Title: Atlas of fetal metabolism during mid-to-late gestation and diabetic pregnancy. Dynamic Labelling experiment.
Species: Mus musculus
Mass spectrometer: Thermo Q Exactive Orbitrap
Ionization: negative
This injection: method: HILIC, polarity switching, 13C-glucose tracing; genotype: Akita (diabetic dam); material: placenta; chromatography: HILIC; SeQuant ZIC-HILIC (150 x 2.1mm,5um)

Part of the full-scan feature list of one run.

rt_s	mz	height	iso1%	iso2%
638	130.9971	6.8e4	-	-
638	274.9753	6.4e4	-	-
638	372.9691	6.3e4	-	-
638	154.9971	4.0e4	-	-
638	169.0103	3.9e4	-	-
638	250.9564	3.8e4	-	-
638	402.0093	3.1e4	-	-
638	164.8940	2.2e4	-	-
638	161.8926	1.9e4	-	-
638	103.0386	1.6e4	-	-
638	221.0808	1.4e4	-	-
638	130.0495	1.3e4	-	-
638	203.0920	1.0e4	-	-
641	175.0234	1.0e5	-	-
641	157.0128	5.5e4	-	-
641	386.0321	3.5e4	-	-
641	205.0340	2.6e4	-	-
641	134.0709	1.4e4	-	-
641	369.8871	1.2e4	-	-
641	122.0314	1.1e4	-	-
641	125.8988	8.6e3	-	-
644	133.0586	1.1e4	-	-
648	360.9695	1.9e5	-	-
648	341.9974	1.8e5	-	-
648	345.0075	1.5e5	-	-
648	304.0776	8.7e4	-	-
648	134.8932	7.5e4	-	-
648	286.0672	5.6e4	-	-
648	259.0215	4.9e4	-	-
648	286.9110	4.6e4	-	-
648	168.9893	4.2e4	-	-
648	363.9797	2.8e4	-	-
648	220.8986	2.8e4	-	-
648	366.9894	2.5e4	-	-
648	344.0041	1.9e4	-	-
648	241.0107	1.5e4	-	-
648	95.9843	1.3e4	-	-
648	246.0563	1.1e4	-	-
648	171.9992	9.1e3	-	-
651	208.9333	8.3e4	-	-
